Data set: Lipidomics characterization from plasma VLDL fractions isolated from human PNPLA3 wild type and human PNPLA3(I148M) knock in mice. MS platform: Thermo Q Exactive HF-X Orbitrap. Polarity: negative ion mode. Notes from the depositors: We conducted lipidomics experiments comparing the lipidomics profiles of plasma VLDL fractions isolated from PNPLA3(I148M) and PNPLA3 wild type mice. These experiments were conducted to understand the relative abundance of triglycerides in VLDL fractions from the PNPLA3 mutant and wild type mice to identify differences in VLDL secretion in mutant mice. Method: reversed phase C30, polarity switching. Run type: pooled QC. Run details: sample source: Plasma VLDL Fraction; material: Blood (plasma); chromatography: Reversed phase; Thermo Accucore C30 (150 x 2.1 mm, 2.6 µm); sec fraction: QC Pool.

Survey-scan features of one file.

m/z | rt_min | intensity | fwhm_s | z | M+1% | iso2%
374.0455 | 11.45 | 2.4e4 | 34 | - | - | -
451.4158 | 11.45 | 2.2e4 | 43 | - | - | -
657.4753 | 11.45 | 2.2e4 | 47 | - | - | -
302.5997 | 11.46 | 2.6e4 | 15 | - | - | -
226.0069 | 11.47 | 2.4e4 | 61 | - | - | -
584.5331 | 11.47 | 2.3e4 | 32 | - | - | -
236.1053 | 11.47 | 4.1e4 | 55 | - | - | -
457.3885 | 11.47 | 3.8e4 | 43 | - | - | -
803.6525 | 11.47 | 2.2e4 | 9 | - | - | -
529.4475 | 11.48 | 3.2e4 | 49 | - | - | -
764.6075 | 11.48 | 3.0e4 | 28 | - | - | -
243.1964 | 11.49 | 2.9e4 | 24 | - | - | -
214.5200 | 11.49 | 2.3e4 | 4 | - | - | -
802.6290 | 11.50 | 3.7e4 | 17 | - | - | -
717.6113 | 11.50 | 3.1e4 | 24 | - | - | -
629.4439 | 11.50 | 3.1e4 | 23 | - | - | -
587.4715 | 11.50 | 2.6e4 | 51 | - | - | -
481.9638 | 11.50 | 2.2e4 | 9 | - | - | -
742.5384 | 11.51 | 3.8e4 | 10 | - | - | -
802.6494 | 11.51 | 3.6e4 | 20 | - | - | -
447.0641 | 11.51 | 3.4e4 | 19 | - | - | -
862.5538 | 11.51 | 2.3e4 | 18 | - | - | -
792.5318 | 11.51 | 3.2e4 | 17 | - | - | -
265.0711 | 11.53 | 2.3e4 | 48 | - | - | -
743.6348 | 11.54 | 4.7e4 | 34 | - | - | -
419.0509 | 11.54 | 3.2e4 | 36 | - | - | -
806.5732 | 11.54 | 2.8e4 | 20 | - | - | -
872.5542 | 11.54 | 4.3e4 | 14 | - | - | -
549.4113 | 11.55 | 2.3e4 | 47 | - | - | -
512.4767 | 11.55 | 2.1e4 | 30 | - | - | -
503.4300 | 11.56 | 2.4e4 | 76 | - | - | -
764.5232 | 11.57 | 4.5e4 | 15 | 1 | 61 | -
285.2435 | 11.57 | 2.1e4 | 26 | - | - | -
213.1129 | 11.58 | 2.2e4 | 144 | - | - | -
704.8097 | 11.58 | 2.0e4 | 21 | - | - | -
939.5397 | 11.59 | 3.6e4 | 20 | - | - | -
403.0927 | 11.59 | 2.6e4 | 35 | - | - | -
953.5586 | 11.60 | 2.4e4 | 15 | - | - | -
932.5187 | 11.60 | 2.3e4 | 15 | - | - | -
600.8535 | 11.60 | 2.1e4 | 37 | - | - | -
441.4224 | 11.60 | 2.1e4 | 81 | - | - | -
559.4401 | 11.61 | 2.4e4 | 58 | - | - | -
743.5396 | 11.61 | 2.4e4 | 10 | - | - | -
686.7995 | 11.61 | 2.3e4 | 53 | - | - | -
211.0963 | 11.63 | 2.0e4 | 4 | - | - | -
885.5726 | 11.65 | 2.8e4 | 5 | 1 | 59 | -
896.5614 | 11.65 | 2.5e4 | 37 | - | - | -
248.9612 | 11.66 | 4.8e4 | 6 | - | - | -
248.9027 | 11.66 | 3.3e4 | 34 | - | - | -
715.5080 | 11.67 | 2.1e4 | 17 | - | - | -
248.9871 | 11.68 | 4.5e4 | 9 | - | - | -
248.9582 | 11.68 | 3.8e4 | 6 | - | - | -
248.8997 | 11.69 | 4.1e4 | 9 | - | - | -
248.9883 | 11.70 | 4.3e4 | 6 | - | - | -
249.9700 | 11.70 | 4.1e4 | 12 | - | - | -
585.9183 | 11.70 | 2.0e4 | 25 | - | - | -
552.4299 | 11.71 | 2.2e4 | 43 | - | - | -
714.5084 | 11.72 | 4.1e4 | 19 | - | - | -
562.4517 | 11.72 | 2.6e4 | 46 | - | - | -
249.0491 | 11.72 | 2.3e4 | 4 | - | - | -
551.4279 | 11.74 | 5.3e4 | 46 | - | - | -
306.1057 | 11.74 | 4.0e4 | 47 | - | - | -
618.5149 | 11.74 | 2.4e4 | 22 | - | - | -
591.4919 | 11.74 | 2.2e4 | 45 | - | - | -
620.7988 | 11.75 | 2.1e4 | 37 | - | - | -
214.5199 | 11.76 | 2.3e4 | 16 | - | - | -
563.4641 | 11.77 | 3.8e4 | 45 | - | - | -
737.5813 | 11.77 | 5.5e4 | 56 | - | - | -
738.5847 | 11.80 | 2.9e4 | 19 | - | - | -
460.9100 | 11.81 | 2.6e4 | 43 | - | - | -
371.0661 | 11.82 | 2.7e4 | 48 | - | - | -
243.1098 | 11.82 | 2.5e4 | 56 | - | - | -
747.5177 | 11.84 | 4.9e4 | 17 | - | - | -
281.0837 | 11.84 | 2.1e4 | 37 | - | - | -
864.5792 | 11.85 | 3.2e4 | 23 | - | - | -
302.5996 | 11.86 | 2.1e4 | 11 | - | - | -
814.5970 | 11.88 | 2.6e4 | 20 | - | - | -
887.5668 | 11.88 | 3.5e4 | 18 | - | - | -
797.6725 | 11.91 | 3.0e4 | 12 | - | - | -
239.0735 | 11.92 | 4.3e4 | 76 | - | - | -
867.5985 | 11.92 | 3.5e4 | 19 | - | - | -
772.5292 | 11.93 | 2.5e4 | 16 | 1 | 46 | -
804.1880 | 11.93 | 2.4e4 | 3 | - | - | -
948.6046 | 11.94 | 2.5e4 | 22 | 1 | 46 | -
880.6167 | 11.95 | 4.3e4 | 20 | 1 | 62 | -
787.5762 | 11.95 | 3.2e4 | 17 | - | - | -
927.5626 | 11.95 | 2.2e4 | 16 | - | - | -
214.5222 | 11.95 | 2.2e4 | 5 | - | - | -
298.0464 | 11.96 | 3.5e4 | 17 | - | - | -
225.0316 | 11.97 | 2.5e4 | 15 | - | - | -
797.5182 | 11.98 | 3.3e4 | 22 | 2 | 50 | -
283.0861 | 11.98 | 3.2e4 | 16 | - | - | -
224.0327 | 11.98 | 2.9e4 | 16 | - | - | -
911.5847 | 11.98 | 2.3e4 | 19 | - | - | -
790.5622 | 11.98 | 2.1e4 | 17 | - | - | -
299.0439 | 12.00 | 2.7e4 | 19 | - | - | -
934.5837 | 12.01 | 3.7e4 | 20 | - | - | -
387.0974 | 12.01 | 2.6e4 | 15 | - | - | -
711.5590 | 12.01 | 3.3e4 | 15 | - | - | -
708.5462 | 12.03 | 2.3e4 | 17 | - | - | -
433.1028 | 12.03 | 2.6e4 | 19 | - | - | -
836.5818 | 12.04 | 3.1e4 | 20 | - | - | -
242.0557 | 12.06 | 2.7e4 | 14 | - | - | -
359.0842 | 12.07 | 4.0e4 | 16 | - | - | -
810.5662 | 12.07 | 3.3e4 | 20 | - | - | -
855.5971 | 12.07 | 3.0e4 | 21 | - | - | -
862.5964 | 12.08 | 2.5e4 | 29 | 1 | 44 | -
316.0755 | 12.09 | 2.3e4 | 14 | - | - | -
239.0655 | 12.13 | 3.3e4 | 5 | - | - | -
840.5769 | 12.15 | 4.7e4 | 21 | - | - | -
841.5789 | 12.19 | 3.1e4 | 21 | - | - | -
748.5291 | 12.20 | 4.5e4 | 22 | 1 | 57 | -
722.5137 | 12.24 | 4.8e4 | 16 | 1 | 45 | -
633.8955 | 12.25 | 3.5e4 | 54 | - | - | -
557.8482 | 12.26 | 2.9e4 | 50 | - | - | -
499.9478 | 12.26 | 2.8e4 | 53 | - | - | -
622.8722 | 12.27 | 3.9e4 | 49 | - | - | -
635.8923 | 12.27 | 2.4e4 | 54 | - | - | -
535.9059 | 12.28 | 4.3e4 | 56 | - | - | -
236.9527 | 12.28 | 2.5e4 | 54 | - | - | -
533.9088 | 12.28 | 3.5e4 | 110 | - | - | -
537.9028 | 12.28 | 3.0e4 | 45 | - | - | -
567.8701 | 12.28 | 2.7e4 | 105 | - | - | -
553.8542 | 12.28 | 2.7e4 | 53 | - | - | -
651.8437 | 12.28 | 2.3e4 | 62 | - | - | -
208.9343 | 12.30 | 4.1e4 | 58 | - | - | -
594.9386 | 12.30 | 3.7e4 | 50 | - | - | -
501.9447 | 12.30 | 2.6e4 | 50 | - | - | -
628.8997 | 12.32 | 4.6e4 | 34 | - | - | -
702.8129 | 12.32 | 3.9e4 | 53 | - | - | -
492.8748 | 12.32 | 2.6e4 | 54 | - | - | -
704.8095 | 12.32 | 2.2e4 | 62 | - | - | -
871.6241 | 12.33 | 2.9e4 | 26 | - | - | -
644.9120 | 12.33 | 2.2e4 | 51 | - | - | -
636.8875 | 12.34 | 3.6e4 | 52 | - | - | -
521.8901 | 12.36 | 5.7e4 | 54 | - | - | -
523.8872 | 12.36 | 3.4e4 | 50 | - | - | -
757.6469 | 12.36 | 3.4e4 | 25 | 1 | 62 | -
748.6157 | 12.36 | 2.3e4 | 46 | - | - | -
519.8936 | 12.36 | 4.5e4 | 88 | - | - | -
698.8187 | 12.36 | 3.6e4 | 49 | - | - | -
774.6373 | 12.36 | 3.0e4 | 24 | - | - | -
496.8684 | 12.36 | 3.0e4 | 42 | - | - | -
355.1585 | 12.37 | 3.5e4 | 27 | - | - | -
653.8408 | 12.37 | 2.7e4 | 42 | - | - | -
600.9295 | 12.38 | 4.0e4 | 50 | - | - | -
715.5011 | 12.39 | 2.7e4 | 44 | - | - | -
580.9231 | 12.39 | 4.7e4 | 50 | - | - | -
619.8796 | 12.39 | 4.6e4 | 46 | - | - | -
555.8510 | 12.39 | 3.7e4 | 80 | - | - | -
648.8450 | 12.39 | 2.7e4 | 36 | - | - | -
489.9267 | 12.39 | 2.4e4 | 57 | - | - | -
400.1560 | 12.39 | 2.1e4 | 26 | - | - | -
487.9291 | 12.40 | 3.6e4 | 51 | - | - | -
550.9561 | 12.40 | 2.9e4 | 44 | - | - | -
553.5026 | 12.40 | 2.1e4 | 37 | - | - | -
569.8672 | 12.41 | 3.6e4 | 58 | - | - | -
599.9343 | 12.41 | 2.4e4 | 52 | - | - | -
614.8841 | 12.42 | 4.9e4 | 53 | - | - | -
656.8329 | 12.42 | 3.3e4 | 49 | - | - | -
583.9217 | 12.42 | 2.9e4 | 41 | - | - | -
662.8607 | 12.42 | 2.8e4 | 51 | - | - | -
548.9590 | 12.43 | 3.2e4 | 37 | - | - | -
458.9132 | 12.43 | 2.3e4 | 56 | - | - | -
812.5819 | 12.43 | 5.4e4 | 20 | - | - | -
872.6269 | 12.44 | 2.2e4 | 21 | - | - | -
670.8486 | 12.45 | 3.9e4 | 51 | 1 | 30 | -
686.7998 | 12.45 | 3.2e4 | 47 | - | - | -
562.9741 | 12.45 | 2.2e4 | 39 | - | - | -
586.9141 | 12.46 | 5.1e4 | 50 | - | - | -
631.8985 | 12.46 | 3.2e4 | 42 | - | - | -
688.7968 | 12.46 | 2.8e4 | 45 | - | - | -
838.5971 | 12.47 | 4.7e4 | 21 | 1 | 56 | -
813.5882 | 12.47 | 2.8e4 | 26 | - | - | -
383.1898 | 12.47 | 2.8e4 | 28 | - | - | -
485.9321 | 12.47 | 4.0e4 | 48 | - | - | -
684.8028 | 12.47 | 2.3e4 | 58 | - | - | -
530.8296 | 12.47 | 2.1e4 | 63 | - | - | -
564.9708 | 12.47 | 2.1e4 | 34 | - | - | -
700.8156 | 12.49 | 4.3e4 | 54 | - | - | -
817.5804 | 12.49 | 3.9e4 | 24 | - | - | -
211.0973 | 12.50 | 2.8e4 | 5 | - | - | -
571.8642 | 12.50 | 2.7e4 | 58 | - | - | -
775.5980 | 12.52 | 4.1e4 | 20 | 1 | 56 | -
646.9093 | 12.52 | 2.1e4 | 51 | - | - | -
494.8715 | 12.54 | 3.6e4 | 52 | - | - | -
824.6267 | 12.55 | 2.9e4 | 31 | - | - | -
585.9185 | 12.56 | 2.9e4 | 39 | - | - | -
460.9101 | 12.59 | 2.5e4 | 64 | - | - | -
687.4697 | 12.62 | 3.6e4 | 41 | - | - | -
507.4370 | 12.66 | 2.2e4 | 50 | - | - | -
731.4963 | 12.66 | 2.0e4 | 42 | - | - | -
477.4083 | 12.66 | 5.5e4 | 46 | 1 | 33 | -
565.4632 | 12.66 | 2.6e4 | 45 | - | - | -
611.5612 | 12.66 | 2.3e4 | 36 | - | - | -
788.5823 | 12.66 | 2.3e4 | 18 | - | - | -
861.5928 | 12.67 | 3.2e4 | 30 | - | - | -
947.5828 | 12.67 | 2.3e4 | 20 | - | - | -
504.4276 | 12.69 | 2.4e4 | 47 | - | - | -
946.5797 | 12.70 | 4.0e4 | 19 | - | - | -
